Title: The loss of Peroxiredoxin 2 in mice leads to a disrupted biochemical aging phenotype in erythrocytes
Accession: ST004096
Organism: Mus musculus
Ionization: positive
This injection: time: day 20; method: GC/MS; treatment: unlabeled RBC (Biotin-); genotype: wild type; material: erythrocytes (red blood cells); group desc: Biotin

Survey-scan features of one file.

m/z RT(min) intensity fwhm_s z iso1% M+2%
179.1 16.29 6.6e4 7 - - -
206.0 16.29 3.0e5 12 - - -
294.9 16.29 7.4e4 4 - - -
326.1 16.30 1.5e5 2 - - -
146.0 16.30 8.6e4 5 - - -
248.9 16.30 7.2e4 3 - - -
266.2 16.31 6.8e4 3 - - -
95.6 16.31 1.1e5 2 - - -
210.1 16.31 8.9e4 3 - - -
190.6 16.31 1.3e5 2 - - -
220.7 16.31 1.1e5 4 - - -
219.2 16.31 6.6e4 2 - - -
177.1 16.32 1.4e5 3 - - -
134.1 16.32 8.2e4 2 - - -
239.1 16.32 6.5e4 2 - - -
340.6 16.33 2.0e5 1 - - -
429.1 16.34 2.2e5 4 - - -
280.0 16.34 1.5e5 2 - - -
326.1 16.34 1.1e5 2 - - -
284.1 16.34 8.1e4 2 - - -
205.1 16.35 1.4e5 4 - - -
117.2 16.35 8.1e4 2 - - -
269.1 16.35 7.4e4 3 - - -
209.8 16.35 6.6e4 2 - - -
328.0 16.35 9.7e4 2 - - -
145.5 16.35 7.8e4 2 - - -
430.1 16.37 8.4e4 3 - - -
357.2 16.37 8.2e4 1 - - -
132.7 16.37 1.6e5 2 - - -
253.0 16.37 8.9e4 2 - - -
268.0 16.37 8.6e4 2 - - -
197.2 16.37 7.8e4 8 - - -
280.4 16.38 1.7e5 5 - - -
178.8 16.38 9.3e4 1 - - -
204.2 16.38 7.7e4 4 - - -
323.2 16.38 6.6e4 2 - - -
192.1 16.38 1.3e5 11 - - -
340.4 16.38 9.6e4 2 - - -
161.1 16.38 7.0e4 1 - - -
135.1 16.38 1.2e5 4 - - -
354.7 16.38 1.1e5 3 - - -
278.3 16.38 7.3e4 3 - - -
103.0 16.38 6.9e4 3 - - -
95.4 16.39 1.0e5 2 - - -
309.9 16.39 8.4e4 1 - - -
264.8 16.39 7.6e4 2 - - -
96.8 16.39 7.0e4 2 - - -
129.1 16.40 1.6e5 1 1 15 -
194.1 16.40 8.1e4 2 - - -
55.1 16.40 7.2e4 2 - - -
79.2 16.40 6.8e4 1 - - -
328.0 16.40 7.5e4 3 - - -
310.4 16.40 7.0e4 2 - - -
134.1 16.40 6.6e4 4 - - -
355.2 16.41 1.6e5 4 - - -
128.5 16.41 1.1e5 1 - - -
356.2 16.41 1.0e5 1 - - -
202.9 16.41 9.8e4 1 - - -
130.8 16.41 8.1e4 2 - - -
194.3 16.41 7.9e4 3 - - -
146.5 16.41 1.6e5 1 - - -
119.1 16.41 1.0e5 3 - - -
249.0 16.42 9.7e4 2 - - -
266.3 16.42 8.0e4 2 - - -
219.1 16.42 6.8e4 2 - - -
340.1 16.42 8.0e4 4 - - -
179.1 16.43 7.5e4 3 - - -
414.9 16.44 1.2e5 2 1 39 -
268.1 16.44 7.5e4 3 - - -
428.9 16.44 1.3e5 3 - - -
324.5 16.44 7.6e4 5 - - -
131.3 16.44 6.7e4 3 - - -
75.4 16.45 7.5e4 1 - - -
133.1 16.45 2.4e5 4 - - -
279.2 16.46 1.1e5 1 - - -
204.2 16.46 8.5e4 3 - - -
428.5 16.46 9.8e4 2 - - -
220.8 16.47 1.4e5 2 - - -
131.0 16.47 8.7e4 5 - - -
223.2 16.47 6.6e4 1 - - -
190.5 16.48 8.1e4 1 - - -
356.3 16.48 6.6e4 2 - - -
401.1 16.48 7.6e4 3 - - -
145.9 16.49 7.9e4 5 - - -
339.3 16.49 7.5e4 3 - - -
121.2 16.49 6.5e4 2 - - -
95.5 16.49 1.3e5 5 - - -
117.1 16.49 9.1e4 1 - - -
178.5 16.49 6.5e4 2 - - -
222.2 16.50 6.8e4 1 - - -
205.3 16.50 2.0e5 6 - - -
221.2 16.50 1.5e5 2 - - -
97.0 16.50 8.7e4 1 - - -
264.9 16.51 9.1e4 2 - - -
192.0 16.51 8.6e4 3 - - -
210.1 16.51 7.3e4 3 - - -
295.1 16.52 7.7e4 3 - - -
135.2 16.52 1.1e5 5 - - -
203.8 16.52 7.9e4 2 - - -
218.9 16.52 6.4e4 2 - - -
